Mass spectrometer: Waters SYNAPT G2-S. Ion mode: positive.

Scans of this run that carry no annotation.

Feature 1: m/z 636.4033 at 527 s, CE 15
# mass  Relative
635.3924  1
635.4322  2
636.4035  100
636.7267  16
636.8659  1

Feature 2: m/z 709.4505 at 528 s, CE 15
# mass  Relative
709.4503  100
709.4935  1
709.7770  1

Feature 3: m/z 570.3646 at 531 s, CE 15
# mass  Relative
510.2658  1
570.3645  100

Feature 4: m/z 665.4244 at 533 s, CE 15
# mass  Relative
665.4243  100

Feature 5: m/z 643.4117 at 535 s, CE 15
# mass  Relative
642.0696  1
642.4041  1
643.4116  100

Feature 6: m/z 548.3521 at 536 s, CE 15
# mass  Relative
184.0732  1
548.3515  100

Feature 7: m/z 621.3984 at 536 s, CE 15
# mass  Relative
621.3987  100

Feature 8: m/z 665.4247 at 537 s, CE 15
# mass  Relative
665.4246  100
665.4682  1
665.7499  2

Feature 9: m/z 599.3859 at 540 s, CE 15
# mass  Relative
598.0446  1
598.3763  1
599.3854  100

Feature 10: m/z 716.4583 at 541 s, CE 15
# mass  Relative
715.4456  1
716.4583  100
716.6934  1

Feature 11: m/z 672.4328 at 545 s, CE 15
# mass  Relative
671.4125  1
672.4328  100
672.5043  1

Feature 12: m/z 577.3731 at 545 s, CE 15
# mass  Relative
301.1435  1
577.3726  100

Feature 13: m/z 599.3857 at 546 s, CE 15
# mass  Relative
597.7056  1
599.3854  100

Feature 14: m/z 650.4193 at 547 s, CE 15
# mass  Relative
650.0713  1
650.4195  100

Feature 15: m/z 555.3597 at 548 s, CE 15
# mass  Relative
553.6854  1
555.3597  100

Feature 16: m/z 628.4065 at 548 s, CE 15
# mass  Relative
628.4066  100

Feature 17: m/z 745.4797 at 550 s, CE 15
# mass  Relative
184.0739  4
603.5334  1
621.4843  2
622.4870  1
745.4802  100

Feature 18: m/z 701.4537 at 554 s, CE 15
# mass  Relative
89.0601  1
184.0738  4
701.4533  100

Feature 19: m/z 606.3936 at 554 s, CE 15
# mass  Relative
606.3937  100
606.7176  1

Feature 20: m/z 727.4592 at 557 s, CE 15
# mass  Relative
641.3492  2
642.3508  1
727.4589  100

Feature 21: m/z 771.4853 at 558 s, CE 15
# mass  Relative
184.0737  3
685.3729  1
771.4855  100

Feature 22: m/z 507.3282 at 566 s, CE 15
# mass  Relative
381.1884  1
507.3285  100

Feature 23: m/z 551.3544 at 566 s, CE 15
# mass  Relative
184.0736  1
199.0946  1
215.0899  1
551.3547  100

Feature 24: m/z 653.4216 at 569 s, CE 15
# mass  Relative
111.0416  1
287.1464  1
553.2955  2
554.3029  1
653.4220  100

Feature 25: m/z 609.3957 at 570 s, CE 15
# mass  Relative
155.0688  1
243.1204  1
331.1733  1
509.2701  2
523.2830  1
609.3958  100

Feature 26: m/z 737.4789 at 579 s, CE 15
# mass  Relative
89.0594  6
133.0878  4
184.0762  2
213.1106  3
461.2743  3
533.3340  2
565.3441  3
576.9302  3
599.5000  3
694.9397  3
695.4219  3
707.5891  2
724.4582  4
737.4800  100

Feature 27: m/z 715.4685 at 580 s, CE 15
# mass  Relative
133.0867  2
184.0740  5
468.2937  1
511.2004  1
575.4983  3
577.3504  2
647.6948  1
653.4027  1
665.2394  1
690.0856  2
695.1055  2
703.4269  2
708.3769  2
715.4692  100

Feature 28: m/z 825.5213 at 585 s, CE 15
# mass  Relative
89.0603  10
133.0865  9
147.1021  6
177.1125  8
184.0728  19
573.3652  7
645.4829  22
765.4836  19
766.4783  9
766.4921  8
767.4904  6
768.4984  11
769.4854  6
825.5298  100

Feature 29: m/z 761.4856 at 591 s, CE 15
# mass  Relative
86.0970  9
89.0607  3
124.9977  3
125.0017  4
184.0741  100
185.0773  16
186.0784  7
623.5009  4
761.4792  7

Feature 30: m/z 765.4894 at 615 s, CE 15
# mass  Relative
184.0706  36
184.0778  32
465.2866  32
485.8020  35
533.3288  40
563.3464  31
583.0881  73
627.5327  30
695.9539  32
719.4395  47
744.1304  31
753.4709  100
760.3552  36
763.7388  34

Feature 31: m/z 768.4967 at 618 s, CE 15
# mass  Relative
124.9993  7
184.0740  100
185.0785  5
556.6851  7
569.3357  5
597.4904  10
598.4886  5
698.0972  7
721.4803  19
742.1346  6
758.5570  19
758.5762  16
759.5676  10
768.5042  8

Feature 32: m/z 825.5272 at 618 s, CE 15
# mass  Relative
89.0605  29
184.0740  27
396.2488  25
503.3085  21
558.0007  19
728.4630  23
775.4008  17
788.2886  16
811.6977  16
814.7061  19
814.8315  16
818.6887  29
825.5162  60
825.5348  100

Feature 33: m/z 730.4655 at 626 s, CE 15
# mass  Relative
124.9987  19
184.0738  57
431.2542  15
437.2742  13
495.3078  13
523.0775  14
527.3107  12
574.1599  15
607.3532  16
646.0533  20
695.4100  14
695.4277  24
719.2849  13
730.4640  100

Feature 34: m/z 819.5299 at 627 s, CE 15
# mass  Relative
184.0753  31
449.9428  36
484.5749  24
554.5974  26
750.4334  27
763.4642  37
802.9046  32
803.7599  45
806.1158  29
806.2853  34
806.8393  35
806.9837  34
809.9974  37
819.5267  100

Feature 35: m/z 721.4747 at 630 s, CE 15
# mass  Relative
345.8914  23
453.2808  25
469.0464  24
500.3215  38
575.4984  40
597.4876  100
598.4872  32
663.9957  29
666.4839  20
679.4191  24
680.4321  21
696.3457  21
713.6139  22
721.4717  92

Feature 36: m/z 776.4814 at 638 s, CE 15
# mass  Relative
89.0595  36
133.0870  26
184.0732  31
470.7830  29
597.4881  37
749.6611  31
759.9828  27
764.4826  34
766.7983  29
769.6366  28
774.4868  26
774.8830  26
776.4729  100
776.4926  42

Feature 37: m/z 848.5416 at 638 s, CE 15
# mass  Relative
184.0771  22
597.4873  56
721.4825  22
722.4766  26
780.5403  75
780.5565  100
781.5453  88
782.5576  33
832.3251  26
835.1218  20
837.3358  25
839.5131  47
848.5355  65
848.5539  44

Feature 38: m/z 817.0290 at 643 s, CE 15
# mass  Relative
89.0577  56
89.0613  56
184.0721  100
394.2423  53
661.4322  49
732.6423  72
737.9188  49
740.1149  53
750.6453  49
790.9166  64
805.7125  76
806.1531  49
815.0574  55
817.0237  83

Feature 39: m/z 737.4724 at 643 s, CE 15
# mass  Relative
133.0841  43
297.8469  44
366.2312  32
408.2603  37
451.2703  33
474.2950  31
511.8020  50
536.6041  100
559.3416  33
690.3879  35
706.6348  32
715.7220  52
726.9337  38
737.4752  44

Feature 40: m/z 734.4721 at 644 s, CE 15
# mass  Relative
417.0541  22
417.2492  15
445.9425  22
504.3152  17
540.0081  14
547.3440  14
596.3665  14
601.3679  16
668.4352  15
688.4176  14
716.1982  17
721.9432  14
726.6208  14
734.4706  100

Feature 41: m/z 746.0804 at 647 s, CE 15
# mass  Relative
89.0626  79
133.0863  75
440.6747  68
441.9218  74
534.3337  69
551.5898  79
567.6916  61
583.3602  76
591.7010  82
613.1408  64
641.4187  62
670.4133  100
713.4670  93
738.5378  63

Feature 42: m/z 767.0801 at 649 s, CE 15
# mass  Relative
89.0603  15
151.0842  23
184.0748  100
421.9223  16
541.3262  17
548.3423  15
612.0373  19
709.4352  18
733.9751  18
740.9763  16
748.0944  21
748.7955  17
748.9693  15
767.0768  44

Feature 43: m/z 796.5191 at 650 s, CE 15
# mass  Relative
184.0735  45
185.0782  5
553.6761  5
584.3683  5
613.4663  6
716.9435  6
737.4349  5
737.4448  9
737.4645  10
781.7514  10
782.1826  6
784.8195  5
784.9137  6
796.5166  100

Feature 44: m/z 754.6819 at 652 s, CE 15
# mass  Relative
177.1117  39
184.0747  100
417.2473  26
551.3429  30
558.0214  28
597.3708  29
636.3992  37
663.9241  27
691.6505  50
730.8946  38
745.7966  55
752.7335  32
752.9913  35
753.0778  80

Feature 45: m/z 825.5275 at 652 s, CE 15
# mass  Relative
445.9416  29
461.9451  22
505.3107  22
525.3278  22
624.1467  25
651.6142  35
665.4100  22
728.5974  21
753.7249  23
807.5247  23
809.2524  21
811.0294  27
814.1788  27
825.5331  100

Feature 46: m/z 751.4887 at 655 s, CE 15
# mass  Relative
89.0616  50
423.7544  69
437.7745  33
497.3219  46
500.2808  33
544.8255  55
595.3491  33
598.7574  34
599.6239  32
664.7542  48
733.9359  33
737.9647  36
738.2695  100
751.4807  39

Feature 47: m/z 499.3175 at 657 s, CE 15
# mass  Relative
142.0325  29
193.0327  37
233.9164  41
238.0908  100
322.0857  33
328.6788  41
335.3738  30
393.7142  29
397.1896  32
417.9142  34
422.2215  33
440.4394  28
476.2249  29
499.3185  37

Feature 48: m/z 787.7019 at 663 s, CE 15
# mass  Relative
86.0970  13
125.0005  11
184.0740  100
185.0767  13
498.6567  9
537.4329  9
575.5522  12
731.4962  11
751.4698  14
770.6912  9
773.0817  10
775.9786  9
785.7688  11
787.7042  36

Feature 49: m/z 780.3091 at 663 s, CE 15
# mass  Relative
146.9837  18
184.0739  43
575.4994  34
597.4835  100
598.4882  33
661.4921  11
721.4683  29
721.4806  33
722.4859  31
723.4820  13
738.6248  12
754.6507  14
778.4901  12
778.6979  18

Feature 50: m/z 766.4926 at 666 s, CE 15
# mass  Relative
184.0732  100
417.2532  47
556.1034  40
572.6805  39
598.1458  39
620.7239  44
709.4537  40
727.9496  60
752.4886  79
752.8663  44
755.6274  40
755.6539  50
755.9866  45
764.4893  40

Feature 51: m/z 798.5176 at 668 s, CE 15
# mass  Relative
184.0744  100
479.4765  43
646.4018  34
665.7171  40
782.0886  42
785.9066  33
787.1724  34
787.4923  33
789.9871  44
794.1804  40
796.5110  50
796.9959  59
797.0125  53
798.5214  32

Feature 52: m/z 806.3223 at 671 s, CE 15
# mass  Relative
146.9822  43
184.0739  80
623.5014  100
624.5067  60
747.4805  38
747.5026  53
748.4817  35
778.8875  35
788.5044  33
790.8973  34
794.4454  41
794.5023  53
800.8132  31
804.2591  39

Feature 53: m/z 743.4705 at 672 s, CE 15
# mass  Relative
184.0760  36
233.1694  29
386.7448  28
578.1051  27
599.9359  54
618.7761  29
635.9850  36
726.9183  34
728.5378  31
731.9459  29
735.1252  31
741.4562  46
741.4681  57
743.4794  100

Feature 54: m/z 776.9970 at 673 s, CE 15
# mass  Relative
439.2798  61
467.7928  43
506.8011  40
527.9984  37
597.4809  100
613.3688  37
643.3967  44
697.7195  49
711.8582  85
721.4770  48
726.4549  40
761.2930  55
764.8716  58
775.4800  56

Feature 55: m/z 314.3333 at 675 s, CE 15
# mass  Relative
116.1075  4
314.3330  100

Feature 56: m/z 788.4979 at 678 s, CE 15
# mass  Relative
184.0746  100
377.2299  20
638.9521  23
652.7839  20
705.2155  27
752.9982  24
753.0186  20
757.2413  23
761.2432  21
779.0405  20
781.3389  39
786.5895  24
788.4869  36
788.5023  99

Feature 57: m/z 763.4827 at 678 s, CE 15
# mass  Relative
193.1280  55
509.3125  55
537.8342  57
630.3745  53
729.4678  100
732.1600  60
743.5355  49
744.8577  51
748.6247  52
750.9983  47
752.2993  64
753.2621  53
761.6290  91
763.4860  71

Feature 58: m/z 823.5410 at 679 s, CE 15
# mass  Relative
184.0758  38
597.2751  51
624.8683  35
670.7388  36
722.9246  36
764.4554  35
803.7599  35
806.1194  52
808.5067  39
811.1068  40
813.6667  37
815.2261  38
823.5310  100
823.5479  41

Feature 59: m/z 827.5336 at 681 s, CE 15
# mass  Relative
514.9902  24
554.0168  28
587.6145  28
625.3811  30
665.7710  23
699.4494  30
742.7537  26
796.0135  23
802.7773  31
811.5209  24
812.5262  24
812.7756  31
825.5261  30
827.5282  100

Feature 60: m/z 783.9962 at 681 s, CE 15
# mass  Relative
86.0978  6
157.1056  5
184.0741  100
465.7771  6
509.9595  4
538.0076  5
542.3407  6
673.8414  5
734.7629  8
753.8949  8
756.0957  7
760.2589  4
770.0844  4
770.4812  4

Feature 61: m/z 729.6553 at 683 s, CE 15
# mass  Relative
227.1257  24
425.0127  30
600.5325  28
657.6187  32
660.7505  24
694.8652  31
697.4324  29
699.6566  24
701.4364  26
710.0408  25
711.5820  37
714.6467  40
715.2584  27
729.6451  100

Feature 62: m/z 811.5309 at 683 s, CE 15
# mass  Relative
86.0970  15
184.0735  91
400.0059  13
555.3607  12
633.1078  15
660.4290  27
727.1577  13
760.7298  16
766.3483  13
772.6097  13
796.2511  14
796.8919  14
798.7437  14
811.5211  100

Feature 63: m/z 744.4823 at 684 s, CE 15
# mass  Relative
405.9137  28
466.3022  28
544.3271  28
560.7366  23
570.1143  30
602.0543  34
675.4150  23
680.6733  26
716.7565  32
726.4526  31
728.5842  25
730.6410  37
733.7930  24
744.4753  100

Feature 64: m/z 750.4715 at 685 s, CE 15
# mass  Relative
186.1282  25
443.8720  25
524.6578  26
540.3473  33
642.9971  26
645.4151  29
674.4290  32
733.2185  25
735.4663  28
738.6234  29
741.1298  41
741.1643  24
742.2355  24
750.4631  100

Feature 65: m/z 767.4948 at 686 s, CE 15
# mass  Relative
593.3722  74
593.6005  49
613.8710  48
642.9014  71
664.4229  63
706.8796  63
723.2592  100
724.6448  55
729.8259  73
749.4938  85
752.1930  73
752.5030  56
761.5085  71
767.5026  82

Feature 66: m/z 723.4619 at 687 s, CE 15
# mass  Relative
265.1897  8
566.6921  13
596.4658  15
608.2931  10
609.6312  10
618.1949  9
642.3880  18
666.4848  12
693.6785  9
705.1907  11
712.5742  10
714.1056  13
721.8074  11
723.4594  100

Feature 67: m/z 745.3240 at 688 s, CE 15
# mass  Relative
159.1380  44
184.0746  100
534.3328  31
543.3201  41
558.8550  34
561.6182  28
662.6449  30
689.1028  29
705.2635  43
707.8011  28
709.4631  28
715.2485  40
721.2480  30
732.8525  29

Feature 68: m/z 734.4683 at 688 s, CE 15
# mass  Relative
430.7475  75
507.7162  59
555.3402  75
620.8933  57
670.8156  54
674.4354  56
688.6351  69
700.4437  100
720.2557  90
720.6939  86
727.4602  65
731.1077  59
732.4498  72
734.4669  58

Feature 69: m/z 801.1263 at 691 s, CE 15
# mass  Relative
184.0733  100
584.3659  47
620.0889  61
687.8877  59
714.9808  76
767.8984  55
770.1658  66
770.8849  51
772.6396  50
794.8578  55
798.1594  44
799.5060  51
801.1219  91
801.1344  64

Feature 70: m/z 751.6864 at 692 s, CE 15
# mass  Relative
168.9802  48
371.2428  54
401.7560  48
420.7981  86
532.3450  56
605.3939  48
624.9020  100
634.4203  61
647.4442  66
676.8934  53
724.9633  56
731.4564  84
740.4398  56
744.4999  53

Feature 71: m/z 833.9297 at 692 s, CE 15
# mass  Relative
89.0615  8
184.0726  100
494.9758  10
652.6017  8
701.7616  10
784.0054  10
792.9987  8
805.5121  10
811.8345  12
812.7034  8
817.3643  8
819.9318  16
820.5197  8
831.9356  12

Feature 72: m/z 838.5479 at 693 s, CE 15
# mass  Relative
510.2455  53
513.3207  59
653.6791  56
703.1097  53
787.4879  56
793.4943  73
811.3302  70
812.1099  47
818.8174  61
826.5021  64
826.6348  100
829.5204  63
831.2088  52
838.5593  51

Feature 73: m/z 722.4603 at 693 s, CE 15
# mass  Relative
401.2608  30
431.2614  32
432.5125  31
475.2864  29
486.0576  27
554.4489  38
555.7160  29
559.3350  40
592.2918  36
604.1846  48
650.8953  35
713.9362  38
720.2333  34
722.4692  100

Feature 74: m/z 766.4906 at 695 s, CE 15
# mass  Relative
184.0751  63
459.0748  42
479.2971  47
504.3140  67
511.3423  55
587.3780  42
709.4291  53
722.7717  41
726.7352  45
749.7211  42
755.8689  53
759.9939  46
762.9780  48
766.4948  100

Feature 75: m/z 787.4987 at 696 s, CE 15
# mass  Relative
125.0013  17
184.0733  100
531.3035  11
542.1926  13
610.8911  11
627.7769  15
689.6849  14
690.1094  13
730.9603  12
741.4635  13
747.1287  14
748.2704  17
774.6858  16
787.4936  13

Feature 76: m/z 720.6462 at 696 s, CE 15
# mass  Relative
349.8689  63
425.9334  67
556.5971  59
601.5153  73
606.3687  63
633.9945  87
646.0994  64
660.4977  62
663.9279  69
670.8638  59
701.6559  60
711.4446  57
711.5062  100
715.4551  59

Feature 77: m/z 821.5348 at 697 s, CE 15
# mass  Relative
437.2706  64
488.3008  80
516.5627  83
635.9117  67
703.4227  80
740.7451  100
750.2763  67
782.2806  68
796.5899  96
803.9525  69
807.2700  69
812.4995  81
812.6255  74
821.5361  99

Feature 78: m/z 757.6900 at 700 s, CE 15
# mass  Relative
86.0960  9
184.0738  100
248.1549  5
474.2987  5
535.3511  5
541.3227  5
576.0353  7
641.7972  6
666.4122  7
707.1051  6
718.1295  6
746.2545  6
746.6849  7
747.2712  8

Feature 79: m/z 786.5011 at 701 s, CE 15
# mass  Relative
184.0749  100
185.0770  22
573.8576  25
594.7194  26
638.2156  23
671.0511  25
684.7733  24
696.8729  25
744.5654  29
770.2480  26
770.7576  36
773.6723  28
773.7032  44
786.5099  26

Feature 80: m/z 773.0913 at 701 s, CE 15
# mass  Relative
86.0985  7
184.0735  100
185.0792  7
349.8337  9
408.0534  7
431.2576  7
463.7884  8
500.7964  9
567.3350  15
583.9313  8
587.3251  7
723.7099  11
773.0873  11
773.1005  33

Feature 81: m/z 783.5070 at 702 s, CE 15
# mass  Relative
86.0969  14
184.0743  100
219.1424  10
452.7936  9
475.5099  9
476.2856  7
665.9054  7
715.1928  10
744.7703  9
753.4990  9
755.4805  9
777.3430  8
781.7180  7
783.5069  11

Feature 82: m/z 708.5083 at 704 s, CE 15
# mass  Relative
327.0794  9
383.1407  20
439.2027  40
440.2055  12
495.2653  100
496.2682  27
551.3277  48
552.3312  17
607.3900  46
608.3929  20
663.4514  62
664.4562  29
665.4597  6
708.5102  9

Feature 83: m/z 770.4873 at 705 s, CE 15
# mass  Relative
86.0968  16
125.0000  12
184.0741  100
185.0735  5
237.1557  5
390.2296  5
431.2528  5
499.6556  6
572.6754  5
649.5192  6
670.4399  5
679.7164  10
708.7657  5
746.2840  6

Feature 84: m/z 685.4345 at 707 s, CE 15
# mass  Relative
684.9354  1
685.4348  100

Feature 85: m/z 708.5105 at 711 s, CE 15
# mass  Relative
327.0779  12
383.1396  19
439.2027  42
440.2068  11
495.2654  100
496.2682  32
551.3277  61
552.3315  21
607.3900  55
608.3943  22
663.4531  65
664.4553  35
665.4583  9
708.5118  10

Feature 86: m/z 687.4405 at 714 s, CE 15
# mass  Relative
201.1085  4
481.7626  4
485.0929  3
524.3175  3
583.7609  3
590.0499  6
597.1346  5
657.5718  3
668.9212  3
675.9716  3
685.4329  7
685.4540  3
687.4335  65
687.4475  100

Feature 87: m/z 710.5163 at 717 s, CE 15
# mass  Relative
384.1437  14
439.2034  18
440.2034  23
440.2118  15
495.2644  39
496.2682  100
497.2740  22
551.3270  13
552.3337  47
553.3324  15
608.3947  63
609.3953  21
664.4557  91
665.4583  42

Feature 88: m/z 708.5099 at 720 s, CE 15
# mass  Relative
327.0783  11
383.1431  17
439.2028  54
440.2038  9
495.2662  100
496.2673  33
551.3271  53
552.3259  14
552.3373  11
607.3901  50
608.3945  28
663.4524  59
664.4546  35
708.5045  10

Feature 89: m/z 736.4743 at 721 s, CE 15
# mass  Relative
387.8996  53
518.3326  48
538.3181  44
570.0943  53
589.4008  41
604.6167  59
612.8915  38
616.0549  36
619.4069  38
633.5718  46
668.0932  42
725.4406  36
727.1643  56
736.4756  100

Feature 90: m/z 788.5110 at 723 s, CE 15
# mass  Relative
184.0719  94
484.2858  57
547.8502  47
566.6979  46
587.3704  62
656.9271  61
661.4782  48
707.1759  58
717.8539  50
723.4570  84
772.6364  48
773.4197  73
786.6492  100
788.5056  79

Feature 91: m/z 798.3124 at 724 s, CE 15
# mass  Relative
184.0735  100
185.0764  44
250.1609  38
316.0310  51
504.3288  36
524.3284  36
532.3693  45
544.9327  59
563.8290  60
583.3375  37
596.3709  36
601.3729  48
747.8030  37
796.7069  37
